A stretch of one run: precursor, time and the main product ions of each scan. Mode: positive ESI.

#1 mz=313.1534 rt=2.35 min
85.0269 0.04
97.0274 0.13
103.0524 0.03
109.0303 0.05
120.0775 0.21
125.0582 0.05
141.0520 0.03
151.0376 1.00
151.0910 0.04
152.0389 0.13
152.0714 0.03
169.0496 0.07
213.1062 0.03
295.0826 0.09
296.0892 0.05
313.1502 0.13

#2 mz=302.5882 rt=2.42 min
87.0436 0.09
105.0329 1.00
145.0482 0.08
158.9938 0.17
170.9975 0.08
177.0044 0.12
200.0451 0.14
201.0092 0.10
219.0177 0.24
224.1051 0.45
237.0259 0.33
259.0872 0.10
261.0278 0.22
279.0424 0.69
280.0643 0.19
284.0793 0.10
298.0750 0.53
301.0637 0.18

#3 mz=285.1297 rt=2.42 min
93.0689 0.06
121.0657 0.06
135.0525 0.06
158.9987 0.07
173.0938 0.06
174.0477 0.06
185.0159 0.08
220.0576 0.06
229.0726 0.07
239.0639 0.06
242.0863 0.13
243.0980 0.05
245.1026 0.08
265.0862 0.11
271.0474 0.06
278.0274 0.06
282.9999 0.07
285.1284 1.00

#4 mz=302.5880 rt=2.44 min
98.9760 0.26
105.0314 1.00
159.0223 0.20
177.0064 0.39
196.0722 0.22
207.0743 0.26
219.0166 0.37
227.1339 0.25
237.0258 0.50
242.0786 0.70
251.0838 0.39
259.0049 0.23
259.0850 0.27
279.0311 0.27
281.0761 0.24
285.0925 0.67
298.0695 0.22
301.0638 0.22

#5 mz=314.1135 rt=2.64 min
121.0943 0.44
130.9623 0.63
149.0586 0.96
158.0776 0.51
189.9992 0.70
201.0697 0.58
203.0172 0.51
216.0948 0.44
225.0760 0.66
227.0819 0.60
237.2874 0.47
257.1031 0.67
258.1284 0.42
261.0842 0.56
282.0945 1.00
285.0932 0.45
295.0833 0.62
307.0834 0.47

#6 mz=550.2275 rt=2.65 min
105.0320 0.18
203.0709 0.07
213.0907 0.03
224.1057 1.00
225.1093 0.20
242.1154 0.73
243.1200 0.17
404.1677 0.09
511.1946 0.06

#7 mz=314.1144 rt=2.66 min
95.0787 0.22
112.9833 0.16
128.0698 0.18
135.0670 0.29
149.0627 0.39
161.0116 0.16
206.0735 0.16
210.0456 0.23
218.0762 0.19
224.1024 0.24
263.9904 0.17
268.0412 0.17
270.0352 0.20
282.0939 0.18
290.0474 0.28
292.1498 0.19
295.1243 0.22
304.0976 1.00

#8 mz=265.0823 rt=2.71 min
95.0855 0.12
127.0400 0.08
133.0135 0.08
158.0812 0.07
162.0191 0.10
176.0442 0.13
185.0971 0.10
191.0312 0.14
203.0655 0.18
214.0838 0.10
219.0154 0.08
222.0764 0.07
227.0682 0.08
229.1038 0.08
245.0611 0.09
245.1187 0.09
263.0879 0.11
265.0849 1.00

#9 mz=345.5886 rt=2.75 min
105.0322 1.00
106.0349 0.13
158.9967 0.14
170.0435 0.12
183.1104 0.17
201.0048 0.21
212.0446 0.14
219.0157 0.33
224.0724 0.12
224.1058 0.76
237.0292 0.29
238.0325 0.13
261.0238 0.14
279.0400 0.62
302.2339 0.13
312.1018 0.18
323.9684 0.12
333.0527 0.15

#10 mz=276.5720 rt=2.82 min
119.0482 0.11
124.9884 0.13
143.0000 0.09
147.0415 0.08
161.0119 0.10
175.0377 0.44
176.0430 0.10
185.0127 0.09
203.0206 0.24
203.0659 0.08
207.0643 1.00
221.0283 0.17
222.0449 0.27
231.0541 0.09
234.9481 0.08
256.0570 0.13
263.0524 0.11
265.0636 0.13

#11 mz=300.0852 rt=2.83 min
81.0714 0.05
107.0890 0.05
176.0688 0.03
189.1077 0.04
207.0626 0.03
211.1232 0.03
212.1105 0.07
229.0193 0.05
241.0867 0.03
244.0586 0.62
255.0696 0.04
259.7718 0.04
266.0711 0.06
272.0563 0.26
276.0647 0.04
281.1100 0.04
285.0717 0.03
300.0867 1.00

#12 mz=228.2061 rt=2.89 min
104.9978 0.13
139.1074 0.12
156.1394 0.29
159.0431 0.36
175.0371 0.32
183.1154 0.12
183.1490 1.00
184.1589 0.14
185.0424 0.12
187.0418 0.17
187.0712 0.18
189.0491 0.21
201.0559 0.23
210.1124 0.14
214.0559 0.49
219.9404 0.12
222.0278 0.13
228.2063 0.48

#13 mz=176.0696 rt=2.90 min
106.0460 0.02
111.0817 0.02
119.0386 0.02
122.0582 0.02
124.1262 0.04
124.9983 0.02
129.0119 0.02
130.0629 0.03
131.0493 0.03
132.9598 0.02
141.9671 0.03
144.0430 0.03
145.0448 0.02
157.0899 0.02
157.9946 0.02
160.0325 0.02
161.0501 0.05
176.0683 1.00

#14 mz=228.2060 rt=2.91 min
81.0310 0.08
131.0510 0.15
131.0851 0.09
156.1367 0.33
157.0629 0.08
158.0597 0.08
161.0029 0.08
175.0377 0.12
183.1504 0.58
189.0529 0.25
194.1196 0.08
200.9399 0.09
204.9692 0.08
207.0549 0.09
209.0746 0.10
213.0537 0.12
214.0623 0.22
228.2065 1.00

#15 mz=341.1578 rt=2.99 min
105.0283 0.17
123.0795 0.29
128.0694 1.00
144.0526 0.23
167.0673 0.56
169.0736 0.25
171.0202 0.17
173.0574 0.28
192.0776 0.19
195.1039 0.19
211.0749 0.23
219.1004 0.33
235.0907 0.16
238.0415 0.17
245.1062 0.25
257.0904 0.17
305.1061 0.16
309.0750 0.17

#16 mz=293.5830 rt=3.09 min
105.0333 0.96
107.0848 0.14
157.0182 0.11
177.0076 0.29
189.0498 0.12
195.0155 0.14
201.0045 0.24
217.0396 0.15
219.0162 0.22
224.1031 1.00
225.1078 0.20
227.0690 0.11
235.0438 0.21
237.0251 0.12
244.0866 0.14
251.0699 0.17
261.0265 0.17
284.0607 0.20

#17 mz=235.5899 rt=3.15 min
126.0235 0.86
127.0298 0.61
155.0845 0.49
167.0806 0.37
170.0709 0.38
173.0419 0.29
174.1007 0.23
183.0779 0.47
185.0098 0.22
185.0991 1.00
186.1028 0.36
198.1032 0.24
211.0749 0.58
212.0744 0.31
212.9578 0.24
227.0705 0.52
229.0849 0.79
230.0938 0.29

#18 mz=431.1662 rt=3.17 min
79.0548 0.03
96.0792 0.03
107.0841 0.04
127.0364 0.07
137.1071 0.07
153.0635 0.04
165.1009 0.34
166.1053 0.04
168.0887 0.05
181.0925 0.12
183.1118 1.00
184.1120 0.10
205.0857 0.05
211.1132 0.03
229.0876 0.06
231.0502 0.03
429.0891 0.05
431.1678 0.54

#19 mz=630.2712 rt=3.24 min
87.0458 0.09
105.0160 0.08
147.0378 0.09
168.0579 0.08
173.1335 0.09
207.0608 0.09
213.0869 0.08
231.0813 0.09
247.0980 0.08
361.1682 0.08
373.1714 0.08
385.1322 0.08
401.2478 0.09
430.8800 0.09
435.2362 0.10
628.2412 0.11
628.6899 0.09
630.2730 1.00

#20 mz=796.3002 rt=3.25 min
105.0335 0.09
127.0382 0.05
145.0568 0.04
157.1019 0.06
207.0592 0.06
224.1059 1.00
225.1073 0.12
242.1160 0.51
243.1190 0.08
253.0712 0.03
340.1167 0.05
415.1178 0.05
451.1449 0.06
656.2355 0.08
657.2359 0.04
692.2510 0.13
693.2524 0.05
796.2910 0.15

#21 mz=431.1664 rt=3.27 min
149.1327 0.06
169.1005 0.04
183.0549 0.04
183.1125 1.00
184.0847 0.04
184.1123 0.14
237.0302 0.06
242.1031 0.04
250.0463 0.04
310.9337 0.05
311.1225 0.04
367.1417 0.04
381.1279 0.05
393.1012 0.04
399.1466 0.05
400.1318 0.04
424.1633 0.04
429.1307 0.08

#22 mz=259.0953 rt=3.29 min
97.0969 0.05
109.1020 0.08
184.0765 0.11
189.0562 0.11
201.0508 0.16
205.0458 0.06
217.0492 0.14
219.0643 0.06
226.1122 0.06
227.0658 0.14
229.0490 0.30
231.0876 0.05
234.9517 0.08
241.0875 0.06
243.0605 0.11
244.0792 0.06
252.9501 0.09
259.0954 1.00

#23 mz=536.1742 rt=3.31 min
113.0220 0.09
159.1182 0.03
170.0920 0.04
175.0376 0.04
231.0986 0.07
270.1083 0.04
288.0569 0.04
288.1200 1.00
289.1255 0.11
289.1751 0.04
290.1199 0.04
354.0905 0.04
372.1051 0.05
393.1463 0.06
450.1705 0.04
492.1772 0.07
505.2442 0.05
536.1765 0.95

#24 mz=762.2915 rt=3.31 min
145.0594 0.55
146.0431 0.05
162.0235 0.11
173.0955 0.06
179.0457 0.04
185.0983 0.05
189.0325 0.15
225.0859 0.05
245.0584 0.07
249.0535 0.10
275.1041 0.05
443.2128 0.05
633.2598 0.06
674.2075 0.15
675.2066 0.06
758.3459 0.05
760.2451 0.26
762.2913 1.00

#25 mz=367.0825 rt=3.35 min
93.0739 0.06
175.0370 0.16
187.0436 0.06
188.0434 0.07
203.0685 1.00
204.0751 0.18
232.0891 0.08
245.0799 0.35
250.1067 0.15
273.1054 0.25
280.1112 0.10
282.1149 0.06
289.1185 0.08
294.0928 0.07
315.0953 0.09
342.1219 0.06
347.1074 0.07
365.1333 0.07

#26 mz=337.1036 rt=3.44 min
158.9984 0.09
161.1211 0.08
170.0110 0.12
205.1019 0.09
223.1485 0.08
229.0251 0.08
234.0463 0.11
251.0901 0.08
272.0810 0.12
272.1099 0.09
282.0881 0.08
283.0153 0.08
287.0488 0.15
290.2115 0.10
330.6746 0.12
335.0901 0.10
335.1158 0.10
337.1007 1.00

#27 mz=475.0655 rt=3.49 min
126.9970 0.04
159.1185 0.04
175.0404 0.05
203.0688 0.19
204.0734 0.05
229.0857 0.06
245.0823 0.04
267.0635 0.19
285.0711 0.11
286.0754 0.03
343.0607 0.09
371.0605 0.03
389.0662 0.02
413.1898 0.05
441.2652 0.02
459.2719 0.07
473.2142 0.02
475.0657 1.00

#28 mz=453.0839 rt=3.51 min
175.0368 0.09
187.0362 0.10
203.0686 1.00
204.0732 0.09
245.0784 0.61
246.0829 0.07
453.0827 0.05

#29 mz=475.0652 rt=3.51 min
139.0760 0.06
169.0979 0.06
175.0382 0.12
185.0974 0.06
203.0707 0.19
229.0825 0.22
231.1000 0.17
253.1141 0.06
263.1547 0.06
267.0599 0.11
268.0669 0.06
285.0707 0.14
337.0689 0.06
413.1987 0.07
455.2350 0.07
459.2778 0.08
473.2194 0.20
475.0653 1.00

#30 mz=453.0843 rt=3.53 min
97.0291 0.04
146.0605 0.04
175.0393 0.09
187.0356 0.09
203.0309 0.03
203.0689 1.00
204.0718 0.16
211.1378 0.03
227.0549 0.03
245.0786 0.33
246.0869 0.07
262.0794 0.03
288.0854 0.09
339.1138 0.04
422.1256 0.03
450.1355 0.04
450.7092 0.03
453.0818 0.11

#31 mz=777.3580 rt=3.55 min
105.0318 0.07
136.0758 0.07
183.1481 0.20
205.0961 0.05
207.0630 0.12
211.1404 0.11
224.1070 0.12
242.1122 0.05
264.1393 0.07
267.1133 0.10
294.1801 0.07
312.1890 0.07
335.1394 0.09
354.0894 0.05
759.3534 0.10
760.3339 0.09
760.3669 0.08
777.3610 1.00

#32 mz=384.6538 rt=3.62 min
77.0407 0.09
102.9704 0.10
119.0517 0.12
132.0558 0.09
203.0376 0.12
203.1211 0.12
223.0422 0.11
235.0802 0.12
254.1895 0.10
268.0456 0.09
298.0611 0.09
301.1331 0.10
323.0345 0.10
334.0678 0.10
339.1719 0.11
353.1344 0.12
380.4072 0.10
384.6532 1.00

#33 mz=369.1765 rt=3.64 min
81.0321 0.05
87.0433 0.05
127.0335 0.04
145.0438 0.06
170.9954 0.06
175.0378 0.06
177.0035 0.05
185.1290 0.05
203.0672 0.04
267.1188 0.08
290.1161 0.04
339.1048 0.05
350.1182 0.04
356.6695 0.06
359.1584 0.09
360.1712 0.08
361.1598 0.06
369.1741 1.00

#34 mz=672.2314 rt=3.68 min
241.1930 0.18
395.1974 0.13
421.1697 0.13
457.1898 0.36
458.1988 0.12
481.1821 0.18
482.1888 0.11
499.2025 0.32
500.2036 0.12
507.1742 0.14
525.1754 0.17
543.1841 0.27
545.2004 0.38
585.2116 0.11
603.2092 0.25
631.2130 0.19
649.2189 1.00
650.2292 0.30

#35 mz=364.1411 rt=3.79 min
116.9858 0.24
183.1185 0.22
199.1107 0.31
217.0878 0.26
229.0935 0.39
240.0856 0.30
254.0891 0.34
259.1065 0.54
263.0949 0.66
271.1027 0.38
272.1016 0.29
273.1452 0.24
280.1186 0.58
281.1092 0.37
289.1186 0.29
293.0993 0.23
302.1102 1.00
341.1250 0.67

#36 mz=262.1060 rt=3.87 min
115.0508 0.06
128.0642 0.05
158.9963 0.05
184.0573 0.03
187.0371 0.10
191.0158 0.04
203.0691 0.22
204.0748 0.04
205.0371 0.03
215.0772 0.03
227.0680 0.05
227.1251 0.04
245.0386 0.04
245.0793 1.00
246.0815 0.12

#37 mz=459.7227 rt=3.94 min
85.0255 0.05
182.1096 0.04
215.1039 0.04
223.1518 0.05
244.1113 0.04
284.1429 0.04
289.0772 0.04
304.1324 0.04
318.1384 0.05
343.2216 0.05
353.6769 0.04
374.1382 0.04
389.1842 0.04
395.2560 0.04
441.2581 0.07
445.7256 0.09
446.2309 0.04
459.7248 1.00

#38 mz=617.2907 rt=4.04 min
159.1173 0.04
185.1227 0.03
186.1008 0.04
195.0774 0.13
197.0584 0.04
198.0656 0.05
213.0907 1.00
214.0924 0.27
227.0191 0.03
231.1035 0.08
295.0824 0.03
357.1390 0.05
375.1409 0.27
376.1406 0.06
435.1211 0.04
533.2430 0.03
614.2228 0.04
615.2520 0.05

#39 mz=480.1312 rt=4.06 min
134.0642 0.05
172.0744 0.08
175.0309 0.17
187.0344 0.05
188.0639 0.07
201.0157 0.05
202.0814 0.05
203.0668 0.36
236.0600 0.08
239.0892 0.06
244.1287 0.08
245.0785 0.13
262.0651 0.05
272.1253 1.00
273.1299 0.22
304.0972 0.05
351.1271 0.06
480.1347 0.43

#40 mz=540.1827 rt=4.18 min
125.0927 0.03
171.1213 0.04
175.0373 0.03
207.1526 0.03
208.0562 0.03
212.9214 0.03
255.0473 0.03
279.1977 0.04
284.1150 0.03
294.1289 0.04
317.0826 0.19
318.0828 0.05
325.2249 0.03
380.0685 0.03
416.8435 0.03
519.0057 0.05
537.2731 0.03
540.1808 1.00

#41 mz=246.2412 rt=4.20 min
93.0690 0.03
106.0897 0.02
129.0493 0.02
161.1159 0.02
184.0696 0.02
189.0578 0.04
193.0985 0.03
198.9496 0.03
203.2150 0.02
210.1419 0.02
222.0596 0.03
222.0819 0.02
228.2340 0.05
230.1953 0.02
242.0765 0.02
242.9374 0.02
244.1141 0.03
246.2419 1.00

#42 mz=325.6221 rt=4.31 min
171.0830 0.20
183.0859 0.17
199.1103 0.17
207.0854 0.19
216.0915 0.23
223.0771 0.17
224.0774 0.20
233.0792 0.22
238.0858 0.49
239.0954 0.17
242.0824 0.18
245.0682 0.18
251.0826 0.24
260.0965 0.19
272.1042 0.30
282.0936 0.33
291.0970 1.00
314.1133 0.26

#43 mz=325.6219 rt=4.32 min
116.0017 0.10
157.1531 0.09
221.0906 0.13
224.0870 0.11
229.0794 0.14
233.0793 0.20
238.0875 0.20
242.0931 0.11
251.0898 0.30
260.1021 0.09
269.0944 0.11
272.1025 0.15
273.0826 0.12
282.0929 0.47
291.1001 1.00
292.1019 0.11
303.1093 0.18
314.1111 0.30

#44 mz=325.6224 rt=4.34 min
95.0885 0.19
98.9754 0.22
158.0129 0.22
167.0921 0.21
208.0928 0.26
213.0880 0.22
216.0682 0.22
225.0866 0.29
238.0865 0.30
243.0889 0.39
252.1042 0.30
261.1023 0.25
269.1053 0.39
272.1086 0.29
273.0866 0.25
282.0875 0.51
291.0945 1.00
314.1179 0.24

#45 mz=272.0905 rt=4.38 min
105.0315 0.17
105.0455 0.11
121.0654 0.28
122.0584 0.10
149.0595 0.09
156.0612 0.11
163.0591 0.08
188.0679 0.32
199.0623 0.09
209.0711 0.10
210.0469 0.10
219.0248 0.12
228.0686 0.21
252.1014 0.12
256.1347 0.49
257.0673 0.61
269.9175 0.09
272.0930 1.00

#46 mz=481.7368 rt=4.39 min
121.0282 0.03
207.0791 0.04
262.1106 0.04
278.0963 0.03
281.1655 0.03
300.0876 0.03
326.1526 0.03
327.1384 0.03
332.1626 0.03
395.6935 0.04
459.7362 0.04
466.7266 0.07
467.7430 0.06
468.2410 0.06
472.7280 0.05
473.2307 0.03
474.2356 0.04
481.7350 1.00

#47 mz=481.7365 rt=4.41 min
85.0171 0.07
127.0469 0.08
205.0201 0.06
213.1364 0.08
232.0320 0.07
261.0753 0.07
280.1207 0.07
312.2449 0.12
327.1365 0.07
339.2364 0.08
353.6504 0.07
366.1155 0.09
424.7077 0.09
433.9944 0.07
435.1964 0.08
470.6872 0.08
471.3777 0.09
481.7373 1.00

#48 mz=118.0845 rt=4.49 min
116.9744 0.13
117.0507 0.10
117.9589 0.11
118.0838 1.00
118.1213 0.34

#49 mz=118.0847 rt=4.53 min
86.9896 0.10
115.5016 0.07
118.0854 1.00

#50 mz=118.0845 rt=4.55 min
78.9860 0.08
81.8682 0.07
118.0858 1.00

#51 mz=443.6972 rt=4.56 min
121.1010 0.06
133.0983 0.08
145.1018 0.06
146.9065 0.06
159.1197 0.08
191.0419 0.10
200.0473 0.05
201.0332 0.06
219.0133 0.13
230.0817 0.05
237.0270 0.08
279.0386 0.26
321.0397 0.08
341.1649 0.06
410.1956 0.06
423.1856 1.00
423.6829 0.40
424.1880 0.18

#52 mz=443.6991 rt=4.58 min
109.0207 0.11
129.0729 0.11
175.0486 0.11
219.0148 0.15
223.1070 0.11
229.1944 0.11
237.0260 0.20
251.0964 0.13
265.0710 0.11
279.0466 0.37
280.0469 0.14
306.1203 0.11
312.1449 0.11
342.1836 0.11
352.1428 0.14
365.0800 0.13
423.1822 1.00
423.6825 0.42

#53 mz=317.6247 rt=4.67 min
97.9900 0.17
155.0571 0.18
161.0581 0.16
215.0996 0.19
230.1096 0.37
234.0891 0.26
238.1018 0.52
243.0974 0.25
252.1027 0.36
253.0868 0.17
259.0939 0.17
274.0961 0.18
282.0947 0.44
283.1017 1.00
286.1065 0.20
294.1044 0.26
295.1102 0.37
296.0823 0.17

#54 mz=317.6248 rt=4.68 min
173.0690 0.18
185.0463 0.14
199.0692 0.14
211.0842 0.15
215.0760 0.26
222.0900 0.15
229.0968 0.25
230.1001 0.20
238.1015 0.32
243.0937 0.22
259.1014 0.15
268.0888 0.16
273.0872 0.18
274.0854 0.19
282.0924 1.00
283.1058 0.26
294.1031 0.28
295.1054 0.15

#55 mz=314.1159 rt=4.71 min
105.0333 0.18
149.0589 0.51
149.1380 0.20
154.0608 0.18
156.8847 0.27
167.0666 0.19
188.0542 0.22
200.0797 0.20
203.0225 0.19
248.0720 0.22
251.0903 0.33
271.1498 0.20
280.1472 0.30
282.0928 1.00
285.0977 0.20
291.1062 0.21
294.1149 0.22
302.0964 0.22

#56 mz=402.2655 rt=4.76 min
119.0157 0.05
121.0104 0.04
133.0976 0.04
137.0009 0.04
137.0247 1.00
138.0309 0.06
163.1466 0.04
186.0438 0.03
203.1771 0.15
221.1939 0.05
225.0358 0.04
254.0941 0.04
263.1240 0.07
282.1064 0.06
304.0645 0.04
359.0706 0.04
390.8448 0.03
402.2698 0.12

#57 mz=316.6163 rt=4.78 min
149.0282 0.05
149.0593 0.11
171.1272 0.07
173.0602 0.07
190.9657 0.05
215.0694 0.05
217.0876 0.06
220.0907 0.07
260.0954 0.08
269.0982 0.05
273.0866 0.17
279.0697 0.05
282.0899 1.00
283.1066 0.06
285.1014 0.05
292.1095 0.05
294.1029 0.32
305.1075 0.09

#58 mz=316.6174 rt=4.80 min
149.0537 0.04
149.0669 0.03
200.0795 0.04
209.0820 0.04
217.0424 0.04
220.0897 0.05
260.1024 0.04
261.0878 0.04
264.0807 0.05
268.0993 0.05
269.1015 0.03
273.0893 0.11
282.0916 1.00
283.0947 0.09
285.0932 0.05
291.0957 0.07
294.1017 0.15
305.1133 0.11

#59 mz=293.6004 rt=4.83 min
97.9892 0.07
113.9682 0.13
121.1012 0.07
141.0411 0.10
191.0636 0.09
222.0862 0.08
228.0910 0.08
238.1024 0.08
251.0846 0.09
268.0965 0.12
272.1123 0.11
275.8769 0.08
281.1170 0.08
282.0892 1.00
284.8060 0.12
287.7714 0.08
289.3406 0.08
291.0938 0.11

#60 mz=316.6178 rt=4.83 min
97.9914 0.03
238.0873 0.03
251.0870 0.04
260.0984 0.06
268.0978 0.04
273.0873 0.13
282.0925 1.00
283.0961 0.05
285.0960 0.07
291.1058 0.07
292.1134 0.03
294.1015 0.25
296.0974 0.04
305.1079 0.09

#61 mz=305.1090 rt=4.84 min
95.0116 0.15
161.0254 0.09
162.0324 0.11
164.1134 0.10
181.1038 0.09
191.0640 0.09
206.0763 0.13
209.2203 0.11
221.0775 0.11
224.0894 0.11
258.0902 0.10
268.1015 0.10
282.0935 1.00
283.0983 0.21
284.8445 0.09
291.0954 0.16
292.1227 0.15
302.0924 0.20

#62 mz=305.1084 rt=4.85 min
117.0696 0.09
161.0591 0.09
168.0676 0.08
193.0876 0.09
202.0519 0.13
215.0814 0.08
219.0529 0.10
228.0751 0.09
245.1296 0.09
251.0914 0.16
259.0936 0.24
263.1357 0.10
273.0892 0.15
278.9616 0.10
282.0940 1.00
294.1059 0.15
296.0969 0.11
302.0842 0.13

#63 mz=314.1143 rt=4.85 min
149.0572 0.07
175.0763 0.08
196.0684 0.08
196.0899 0.07
198.0830 0.08
199.1110 0.09
237.0773 0.06
238.0711 0.06
244.0823 0.08
251.0960 0.06
259.0929 0.07
260.0955 0.06
273.0877 0.06
282.0937 1.00
289.0917 0.06
291.0982 0.11
292.1181 0.07
294.1065 0.12

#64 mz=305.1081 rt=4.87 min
85.0661 0.10
96.9866 0.10
148.0591 0.10
179.0900 0.11
200.0691 0.10
207.0813 0.09
224.0806 0.15
231.0912 0.10
243.0529 0.14
259.0720 0.10
259.1000 0.25
261.1645 0.10
273.0579 0.13
275.0516 0.12
282.0962 0.38
288.0833 0.40
289.0808 0.14
303.1022 1.00

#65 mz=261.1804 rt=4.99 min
123.1182 0.08
172.0152 0.10
183.0298 0.05
200.0519 0.07
216.9329 0.08
218.0953 0.05
218.9453 0.08
228.0710 0.07
229.0748 0.05
230.0479 0.09
232.0768 0.06
237.9298 0.05
241.0507 0.05
243.1024 0.05
244.1596 0.06
254.9531 0.11
259.1007 0.12
261.1801 1.00

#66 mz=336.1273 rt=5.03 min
81.0348 0.66
99.9855 0.61
133.0993 0.59
134.9949 0.64
149.0267 0.57
152.0626 0.68
179.1090 0.57
191.0748 0.86
228.0888 0.91
234.0867 1.00
239.0945 0.75
241.1088 0.77
252.1009 0.95
259.1091 0.91
261.1082 0.70
289.1181 0.68
295.9205 0.86
299.9829 0.64

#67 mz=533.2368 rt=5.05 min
105.0731 0.20
143.0872 0.19
185.0901 0.20
187.0714 0.21
209.0899 0.16
214.0938 0.19
225.0931 0.18
227.1078 0.19
241.1205 0.22
243.0953 0.16
249.1107 0.16
411.2139 0.23
412.2236 0.21
413.1956 0.25
437.1889 0.18
455.2022 0.37
516.2245 0.33
533.2413 1.00

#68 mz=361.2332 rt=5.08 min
81.0299 0.41
125.0571 0.15
141.0223 0.17
151.1159 0.11
159.0321 0.12
167.0645 0.10
219.0114 0.11
259.1353 0.21
259.1646 1.00
261.0306 0.12
261.1756 0.12
271.9211 0.11
273.0577 0.11
277.1753 0.18
313.8913 0.11
319.1839 0.15
337.1657 0.39
361.2384 0.51

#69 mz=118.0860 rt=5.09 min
96.9877 0.04
118.0844 1.00

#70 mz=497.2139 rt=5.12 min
143.0819 0.12
161.0585 0.63
169.0986 0.12
171.1191 0.18
183.1173 0.14
191.0339 0.17
201.0502 0.14
205.0499 0.14
219.0665 0.22
229.1212 0.14
231.1380 0.14
251.1007 0.12
293.1197 0.13
373.1721 0.17
375.1965 0.26
419.1842 0.13
437.1935 0.45
497.2140 1.00

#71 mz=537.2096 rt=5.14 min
159.0769 0.05
185.1259 0.05
199.1027 0.04
213.0437 0.04
299.1778 0.05
360.8845 0.06
369.1276 0.06
393.2126 0.06
423.1602 0.05
439.1996 0.06
457.0308 0.05
459.1793 0.06
460.1548 0.05
493.1370 0.05
507.5059 0.06
519.1940 0.17
520.1918 0.05
537.2076 1.00

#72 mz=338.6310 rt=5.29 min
98.9751 1.00
116.9819 0.25
134.9943 0.37
158.0107 0.91
176.0229 0.62
199.1137 0.20
205.0987 0.19
216.1099 0.35
229.1017 0.50
234.0837 0.37
243.0968 0.92
252.1004 0.25
262.1157 0.21
264.1077 0.25
273.1135 0.35
282.1064 0.22
286.0982 0.25
337.1026 0.92

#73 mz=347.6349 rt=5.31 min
83.0775 0.50
113.9633 0.50
116.9845 0.56
135.0822 0.58
147.0197 0.52
150.0575 0.68
157.0279 0.52
158.0117 0.48
159.1143 0.48
161.0561 0.86
173.9793 0.70
203.0690 0.98
232.9587 0.54
242.0788 0.66
243.0923 1.00
266.8618 0.64
300.0912 0.58
323.0476 0.58

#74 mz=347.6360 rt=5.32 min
81.0322 0.32
83.0475 0.32
127.9240 0.33
171.0835 0.43
207.0602 0.33
225.0860 0.28
230.9867 0.33
231.0503 0.27
234.0847 0.41
238.9887 0.27
246.0564 0.27
252.9261 0.31
306.9058 0.39
315.1934 0.36
331.8943 0.28
336.1238 1.00
336.2013 0.28
341.0521 0.42

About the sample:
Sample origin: Citrus sinensis
Acquired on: maXis 4G
Study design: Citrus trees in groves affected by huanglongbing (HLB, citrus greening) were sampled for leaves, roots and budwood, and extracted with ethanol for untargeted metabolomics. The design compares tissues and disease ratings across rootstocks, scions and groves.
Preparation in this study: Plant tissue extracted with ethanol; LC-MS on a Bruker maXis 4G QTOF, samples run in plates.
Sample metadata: genotype: rootstock: Swingle; strain: Valencia; hlb disease rating: 3; material: Leaf
Title: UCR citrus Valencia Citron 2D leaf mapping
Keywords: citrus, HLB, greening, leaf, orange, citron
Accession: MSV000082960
